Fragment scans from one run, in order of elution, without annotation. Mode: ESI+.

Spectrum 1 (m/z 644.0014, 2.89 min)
117.077 [8]
131.054 [9]
159.067 [8]
191.065 [10]
191.125 [10]
238.034 [9]
246.077 [8]
248.011 [8]
282.023 [8]
303.085 [9]
306.020 [9]
309.079 [15]
335.000 [11]
339.284 [11]
370.089 [10]
417.158 [9]
424.369 [9]
427.047 [9]
429.105 [8]
431.241 [8]
435.015 [9]
440.078 [8]
459.686 [9]
471.078 [11]
484.788 [9]
496.078 [11]
570.356 [8]
584.747 [8]
602.021 [25]
603.019 [14]
611.665 [8]
622.017 [17]
626.314 [10]
641.512 [17]
642.307 [10]
644.005 [100]

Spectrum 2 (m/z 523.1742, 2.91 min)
115.089 [2]
117.034 [4]
134.035 [3]
137.062 [10]
138.063 [2]
145.028 [26]
146.030 [3]
149.059 [5]
162.057 [2]
177.055 [84]
178.058 [10]
179.070 [6]
248.126 [8]
249.159 [3]
250.143 [18]
252.130 [2]
257.012 [18]
265.149 [2]
267.169 [37]
268.171 [5]
293.127 [3]
293.147 [2]
328.087 [4]
345.109 [8]
346.109 [3]
443.216 [22]
444.215 [5]
523.175 [100]

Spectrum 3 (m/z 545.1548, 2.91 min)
130.061 [8]
152.067 [9]
162.052 [24]
174.055 [10]
177.055 [10]
179.050 [11]
190.046 [12]
191.036 [8]
199.037 [22]
209.135 [9]
219.074 [8]
219.105 [8]
269.148 [13]
270.027 [10]
276.990 [9]
289.148 [14]
296.035 [8]
297.083 [10]
321.997 [9]
324.158 [8]
324.981 [9]
325.100 [10]
355.245 [9]
380.091 [8]
411.201 [9]
421.740 [11]
462.699 [9]
465.202 [100]
465.795 [8]
466.204 [35]
467.219 [10]
480.538 [8]
520.081 [10]
535.230 [10]
543.174 [8]
545.154 [63]

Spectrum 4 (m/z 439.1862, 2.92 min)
86.096 [8]
105.072 [5]
119.050 [5]
123.045 [6]
135.037 [5]
137.058 [16]
147.043 [17]
201.054 [18]
204.096 [11]
205.067 [5]
222.068 [7]
226.077 [6]
237.095 [6]
250.064 [5]
256.060 [21]
257.067 [17]
261.123 [6]
263.071 [7]
265.082 [15]
269.059 [6]
280.080 [10]
290.707 [6]
291.066 [10]
296.101 [10]
297.111 [8]
309.103 [6]
310.117 [6]
323.096 [27]
323.795 [7]
324.110 [11]
327.972 [5]
388.241 [6]
394.151 [8]
399.107 [6]
422.153 [27]
439.184 [100]

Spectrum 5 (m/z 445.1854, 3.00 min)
86.095 [7]
121.099 [9]
124.077 [8]
125.098 [11]
126.087 [11]
165.052 [7]
193.015 [10]
203.069 [10]
206.115 [9]
216.048 [7]
227.146 [7]
227.922 [7]
257.133 [8]
257.994 [7]
262.066 [6]
295.175 [11]
299.085 [7]
303.202 [7]
313.052 [10]
333.076 [11]
334.151 [7]
341.257 [7]
363.078 [9]
375.078 [7]
379.397 [9]
389.079 [8]
419.094 [6]
420.777 [8]
429.104 [8]
429.733 [8]
434.706 [7]
443.128 [8]
445.182 [100]

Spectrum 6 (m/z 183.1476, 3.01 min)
84.965 [4]
85.054 [7]
97.974 [7]
113.966 [6]
117.980 [3]
123.052 [6]
126.093 [6]
156.140 [100]
157.145 [5]
159.949 [4]
159.967 [14]
165.053 [4]
169.024 [4]
179.113 [4]
181.059 [5]
183.146 [19]

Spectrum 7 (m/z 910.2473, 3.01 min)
109.029 [16]
162.055 [100]
190.048 [22]
208.063 [49]
226.079 [10]
244.100 [12]
257.091 [9]
288.115 [16]
316.088 [14]
334.067 [11]
334.101 [16]
352.096 [23]
395.137 [10]
438.108 [9]
460.474 [10]
467.417 [9]
477.008 [9]
525.713 [10]
559.142 [12]
560.143 [12]
581.959 [9]
588.489 [9]
602.710 [13]
649.148 [9]
651.088 [11]
661.430 [9]
667.170 [17]
685.205 [11]
685.375 [9]
704.224 [16]
729.603 [10]
783.860 [9]
803.125 [15]
857.229 [9]
895.199 [9]
910.260 [12]

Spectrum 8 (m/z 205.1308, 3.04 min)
85.065 [6]
105.034 [4]
124.872 [8]
169.120 [11]
177.018 [6]
178.049 [6]
178.117 [20]
191.070 [6]
205.130 [100]

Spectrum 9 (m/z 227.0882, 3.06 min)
107.049 [18]
117.939 [7]
129.056 [7]
132.999 [7]
135.125 [6]
137.058 [19]
138.067 [10]
146.059 [5]
149.012 [8]
169.019 [7]
169.068 [7]
174.067 [4]
175.059 [5]
177.050 [6]
181.122 [6]
184.007 [6]
192.245 [5]
192.898 [4]
193.063 [5]
193.113 [5]
197.007 [7]
198.014 [9]
205.080 [5]
206.085 [18]
207.069 [7]
211.077 [9]
211.997 [4]
215.024 [9]
220.038 [8]
227.088 [100]

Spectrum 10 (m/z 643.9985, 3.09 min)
111.058 [51]
136.072 [51]
147.042 [96]
178.043 [58]
187.067 [44]
192.065 [54]
204.092 [46]
216.920 [70]
220.029 [56]
222.045 [51]
279.019 [47]
282.008 [44]
302.109 [54]
314.011 [46]
321.109 [51]
360.040 [46]
415.199 [51]
439.145 [63]
440.263 [58]
467.900 [53]
497.601 [49]
498.037 [47]
513.720 [53]
519.028 [51]
542.088 [74]
571.580 [44]
579.566 [53]
581.133 [54]
582.008 [46]
590.102 [47]
608.161 [70]
612.367 [51]
632.875 [54]
640.983 [46]
641.363 [44]
641.510 [100]

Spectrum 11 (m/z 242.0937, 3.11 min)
87.087 [2]
122.035 [6]
137.059 [23]
138.061 [3]
150.066 [2]
151.085 [2]
156.043 [2]
160.990 [2]
166.044 [1]
167.036 [2]
174.043 [4]
179.002 [3]
179.074 [1]
187.073 [2]
192.078 [3]
195.249 [1]
197.011 [13]
201.996 [2]
205.083 [4]
210.022 [3]
211.030 [2]
211.076 [1]
214.068 [4]
215.024 [5]
221.083 [2]
222.050 [1]
222.084 [4]
229.085 [7]
239.025 [2]
242.094 [100]

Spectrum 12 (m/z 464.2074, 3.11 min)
121.028 [2]
122.059 [2]
137.058 [15]
138.065 [4]
160.991 [6]
173.058 [2]
173.116 [2]
179.001 [4]
180.057 [3]
182.167 [3]
183.788 [2]
197.013 [4]
211.073 [3]
214.044 [2]
229.085 [5]
230.079 [3]
237.023 [2]
242.093 [30]
243.097 [3]
244.096 [5]
250.142 [13]
258.111 [4]
266.991 [2]
267.170 [10]
328.845 [3]
331.159 [2]
365.125 [3]
395.662 [3]
396.111 [3]
397.113 [2]
415.765 [3]
445.234 [9]
452.191 [12]
462.146 [2]
462.560 [2]
464.207 [100]

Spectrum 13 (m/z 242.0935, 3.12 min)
112.071 [3]
121.103 [2]
122.038 [3]
137.059 [37]
138.061 [6]
156.052 [2]
160.994 [5]
167.027 [3]
170.112 [3]
174.043 [5]
178.998 [5]
183.077 [3]
187.078 [3]
197.012 [9]
205.020 [3]
205.092 [2]
210.152 [3]
211.020 [5]
211.076 [9]
214.070 [6]
215.020 [3]
215.080 [2]
216.029 [3]
219.003 [3]
220.001 [3]
222.076 [3]
223.071 [2]
224.092 [3]
229.081 [6]
237.030 [3]
237.139 [4]
238.018 [3]
239.022 [5]
242.094 [100]

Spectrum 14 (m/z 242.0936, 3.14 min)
107.049 [8]
122.037 [12]
135.041 [4]
137.060 [30]
150.065 [6]
155.047 [6]
160.993 [8]
161.999 [5]
168.064 [7]
177.053 [7]
177.123 [4]
179.000 [16]
179.071 [4]
184.922 [5]
190.997 [7]
193.018 [9]
195.016 [4]
197.010 [10]
198.078 [6]
201.039 [5]
202.065 [4]
202.999 [4]
203.072 [7]
205.079 [5]
206.050 [9]
209.025 [4]
211.077 [6]
215.026 [20]
219.077 [7]
220.083 [7]
221.008 [6]
229.048 [5]
237.139 [4]
238.013 [8]
242.094 [100]

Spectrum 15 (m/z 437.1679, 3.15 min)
119.087 [7]
147.043 [16]
177.052 [11]
181.047 [17]
183.068 [5]
206.116 [8]
207.123 [6]
226.078 [7]
234.047 [6]
277.153 [6]
291.059 [9]
294.053 [5]
295.210 [7]
302.080 [7]
306.022 [6]
306.054 [12]
307.054 [8]
318.043 [17]
321.068 [9]
322.210 [5]
334.068 [6]
339.213 [5]
347.088 [9]
349.075 [10]
362.722 [6]
364.072 [10]
366.099 [20]
378.097 [83]
379.105 [10]
379.135 [8]
398.325 [6]
419.954 [6]
420.147 [37]
421.149 [16]
431.932 [6]
437.168 [100]

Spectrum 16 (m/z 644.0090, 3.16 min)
116.069 [5]
147.043 [7]
207.070 [9]
211.075 [6]
218.070 [7]
221.130 [6]
265.023 [5]
268.926 [6]
295.122 [5]
301.099 [5]
335.176 [5]
346.814 [5]
381.137 [7]
392.154 [5]
429.189 [6]
448.872 [5]
492.941 [6]
500.123 [6]
504.208 [6]
519.109 [5]
523.214 [5]
538.118 [5]
555.639 [6]
556.207 [5]
579.576 [6]
595.145 [8]
596.503 [6]
602.023 [10]
609.673 [5]
628.596 [6]
640.836 [6]
641.011 [16]
641.311 [7]
641.363 [5]
641.477 [5]
644.009 [100]

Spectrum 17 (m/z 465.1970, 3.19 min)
107.053 [2]
110.071 [3]
112.087 [2]
132.968 [2]
140.069 [3]
162.051 [2]
172.047 [2]
174.062 [3]
206.119 [2]
217.124 [3]
225.064 [2]
242.014 [3]
242.085 [2]
257.095 [2]
259.039 [2]
284.024 [2]
289.156 [2]
292.042 [2]
297.072 [2]
300.233 [3]
309.134 [2]
320.160 [3]
324.099 [2]
331.083 [2]
338.178 [2]
374.024 [2]
374.674 [2]
388.112 [3]
403.037 [2]
404.713 [3]
418.287 [2]
420.199 [2]
438.666 [2]
451.182 [3]
459.128 [2]
465.200 [100]

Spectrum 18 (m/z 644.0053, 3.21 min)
115.088 [6]
147.041 [5]
172.109 [6]
175.042 [5]
177.048 [11]
199.082 [5]
201.105 [5]
206.118 [7]
207.064 [6]
209.075 [6]
245.072 [5]
261.031 [6]
307.268 [7]
311.949 [6]
332.147 [6]
406.497 [6]
479.552 [5]
487.590 [6]
504.291 [6]
509.088 [6]
534.668 [7]
562.027 [6]
562.150 [6]
563.153 [6]
582.023 [7]
594.231 [5]
602.028 [12]
629.260 [6]
638.909 [9]
641.010 [11]
641.299 [5]
641.641 [6]
641.750 [6]
642.026 [6]
642.182 [6]
644.011 [100]

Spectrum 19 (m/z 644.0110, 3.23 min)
155.071 [6]
172.113 [7]
173.121 [7]
174.131 [6]
177.055 [7]
188.077 [6]
190.045 [7]
204.103 [11]
211.130 [6]
230.140 [6]
276.888 [6]
280.163 [7]
302.151 [6]
303.122 [7]
308.024 [7]
329.089 [8]
339.142 [6]
346.669 [10]
363.218 [7]
394.019 [6]
399.165 [8]
408.719 [7]
453.175 [6]
462.030 [6]
487.273 [6]
511.051 [6]
520.355 [6]
521.109 [8]
538.284 [7]
560.719 [8]
573.182 [7]
602.029 [9]
609.300 [7]
614.577 [8]
641.002 [20]
644.014 [100]

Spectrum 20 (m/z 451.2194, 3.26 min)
119.048 [11]
136.073 [7]
145.029 [7]
154.095 [7]
157.074 [7]
157.896 [6]
158.063 [6]
164.038 [6]
172.792 [9]
187.107 [8]
189.092 [6]
193.084 [6]
210.057 [6]
220.025 [6]
238.035 [12]
239.070 [6]
243.117 [6]
245.073 [8]
246.080 [7]
259.052 [8]
263.179 [6]
264.013 [6]
274.024 [6]
303.108 [8]
324.030 [6]
336.863 [6]
337.108 [7]
347.196 [6]
372.187 [7]
382.014 [6]
383.137 [6]
391.163 [8]
415.295 [7]
415.982 [7]
429.141 [7]
451.221 [100]

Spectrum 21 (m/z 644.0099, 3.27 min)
86.100 [7]
147.048 [16]
160.933 [6]
162.056 [20]
162.085 [9]
175.113 [6]
177.053 [10]
187.075 [8]
190.047 [7]
195.091 [6]
202.014 [6]
208.128 [8]
218.046 [7]
219.157 [6]
224.130 [6]
282.032 [9]
299.051 [7]
301.045 [7]
302.130 [8]
336.111 [9]
337.983 [6]
353.955 [12]
387.953 [7]
437.664 [6]
455.971 [8]
464.160 [7]
509.259 [6]
516.044 [6]
552.874 [7]
565.673 [6]
582.010 [8]
602.020 [10]
622.011 [6]
641.002 [16]
642.279 [8]
644.013 [100]

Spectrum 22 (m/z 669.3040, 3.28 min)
78.049 [8]
86.098 [8]
104.976 [10]
119.047 [10]
125.060 [8]
145.025 [19]
165.018 [10]
177.054 [100]
178.062 [9]
179.067 [7]
181.085 [8]
198.084 [11]
209.081 [20]
210.092 [17]
230.079 [7]
250.122 [7]
267.174 [7]
351.956 [8]
395.061 [7]
425.173 [11]
441.186 [8]
442.197 [13]
443.214 [9]
446.092 [8]
457.138 [10]
474.220 [10]
477.983 [8]
510.232 [8]
521.392 [8]
527.674 [8]
586.582 [8]
622.031 [36]
634.285 [9]
651.299 [17]
652.294 [8]
656.721 [14]

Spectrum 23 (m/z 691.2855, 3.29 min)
106.040 [5]
202.128 [6]
263.105 [6]
277.186 [6]
279.089 [5]
282.027 [6]
326.264 [6]
341.086 [7]
342.177 [6]
352.097 [7]
396.092 [6]
407.673 [6]
435.123 [7]
438.274 [6]
451.060 [5]
477.021 [6]
477.199 [10]
484.130 [6]
497.280 [5]
523.126 [5]
532.245 [6]
533.656 [6]
539.094 [5]
548.201 [5]
551.074 [7]
573.647 [5]
595.335 [5]
603.268 [7]
631.658 [6]
640.960 [6]
645.566 [5]
659.385 [7]
678.495 [6]
689.255 [7]
689.305 [8]
691.288 [100]

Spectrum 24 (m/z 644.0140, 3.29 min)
137.060 [7]
162.061 [12]
163.075 [7]
165.090 [7]
204.103 [10]
205.109 [7]
214.059 [7]
218.113 [6]
219.122 [9]
229.154 [10]
262.045 [10]
283.083 [7]
285.323 [8]
345.130 [7]
375.129 [7]
382.146 [7]
383.141 [8]
385.175 [7]
387.056 [7]
408.146 [8]
454.801 [11]
479.199 [8]
485.230 [8]
495.176 [7]
564.643 [9]
571.068 [8]
583.005 [7]
589.638 [7]
606.327 [7]
622.333 [7]
635.693 [8]
641.000 [12]
642.082 [7]
642.277 [17]
642.471 [7]
644.012 [100]

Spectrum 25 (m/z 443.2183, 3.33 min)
117.035 [12]
137.061 [14]
138.095 [5]
139.087 [4]
145.028 [39]
149.058 [7]
162.035 [7]
176.991 [6]
177.055 [100]
178.059 [21]
185.160 [5]
197.064 [5]
198.100 [4]
223.049 [4]
245.004 [5]
250.139 [9]
251.149 [7]
254.033 [5]
257.183 [4]
267.170 [41]
268.174 [11]
269.179 [6]
270.917 [5]
279.322 [7]
288.900 [5]
293.153 [11]
294.149 [5]
296.981 [5]
327.065 [5]
331.207 [5]
373.099 [5]
398.202 [5]
401.147 [6]
418.087 [5]
434.112 [5]
443.214 [71]

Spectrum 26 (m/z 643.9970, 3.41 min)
91.054 [8]
120.046 [7]
126.054 [6]
127.033 [7]
130.070 [6]
138.093 [7]
147.045 [8]
162.055 [100]
176.065 [7]
185.130 [7]
190.045 [23]
191.069 [8]
199.100 [7]
204.101 [7]
206.116 [6]
208.060 [37]
230.908 [7]
284.138 [10]
334.092 [19]
337.056 [10]
352.105 [20]
382.767 [8]
395.050 [7]
414.947 [7]
418.697 [8]
419.140 [8]
500.095 [11]
518.969 [7]
519.030 [7]
602.015 [13]
622.022 [7]
626.279 [7]
632.137 [7]
640.991 [19]
641.247 [13]
641.465 [8]

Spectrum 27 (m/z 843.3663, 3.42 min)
136.077 [15]
162.057 [9]
175.032 [9]
178.055 [7]
188.075 [8]
207.067 [15]
248.029 [8]
255.136 [11]
259.104 [9]
264.016 [9]
287.107 [7]
346.030 [7]
384.158 [7]
388.017 [8]
407.070 [7]
423.077 [7]
431.499 [7]
433.175 [100]
433.793 [8]
434.171 [49]
460.215 [7]
466.709 [8]
490.020 [8]
525.334 [9]
540.204 [8]
563.536 [8]
593.571 [7]
614.726 [8]
618.606 [7]
655.162 [7]
687.165 [9]
711.647 [8]
713.973 [7]
722.295 [13]
825.887 [8]
827.136 [8]

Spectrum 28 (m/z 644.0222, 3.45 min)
143.058 [27]
147.043 [44]
152.072 [25]
177.059 [25]
184.179 [31]
187.075 [27]
188.953 [29]
190.049 [25]
199.115 [28]
203.132 [25]
204.094 [24]
249.270 [28]
288.865 [35]
327.035 [33]
349.667 [33]
364.074 [27]
372.038 [25]
383.141 [31]
390.035 [47]
395.036 [28]
402.216 [25]
431.277 [26]
462.088 [29]
463.015 [29]
481.095 [24]
491.106 [24]
547.138 [41]
574.202 [25]
602.017 [100]
603.018 [25]
617.979 [24]
621.121 [33]
640.998 [68]
641.248 [34]
641.508 [50]
642.375 [35]

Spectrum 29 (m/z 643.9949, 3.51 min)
162.054 [53]
164.057 [62]
179.070 [44]
263.112 [62]
285.910 [47]
289.071 [53]
300.010 [53]
322.096 [45]
325.670 [47]
328.948 [47]
331.178 [53]
358.774 [69]
377.112 [55]
378.426 [87]
395.168 [56]
396.127 [45]
398.210 [53]
422.112 [60]
425.003 [64]
426.049 [51]
445.223 [65]
455.980 [85]
460.789 [51]
474.041 [55]
479.983 [49]
484.147 [53]
490.341 [47]
495.109 [45]
500.130 [64]
563.132 [45]
602.015 [76]
636.359 [45]
640.990 [67]
641.314 [56]
641.504 [100]
641.967 [51]

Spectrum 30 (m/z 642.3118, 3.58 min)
147.043 [13]
162.054 [13]
177.058 [11]
185.046 [10]
247.935 [10]
248.129 [12]
263.955 [12]
265.155 [11]
283.950 [13]
291.054 [14]
300.003 [13]
304.278 [11]
325.105 [14]
330.153 [23]
340.014 [9]
342.035 [10]
370.998 [11]
382.114 [11]
384.093 [9]
394.953 [9]
416.083 [18]
423.009 [10]
437.011 [10]
455.087 [10]
460.853 [9]
463.183 [12]
481.758 [11]
501.001 [10]
541.270 [9]
546.951 [9]
547.137 [12]
563.498 [9]
591.320 [9]
602.021 [29]
622.972 [10]
642.317 [100]

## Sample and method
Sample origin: Homo sapiens
Mass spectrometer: impact
Study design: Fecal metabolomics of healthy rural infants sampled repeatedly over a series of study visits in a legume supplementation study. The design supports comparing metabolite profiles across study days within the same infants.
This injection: time: day 0; clinical group: healthy; extract: ethanol-water (9:1); method: C18 reverse phase, ESI positive, Maxis Impact HD; material: feces
Study: Malawi Legume Study
Accession: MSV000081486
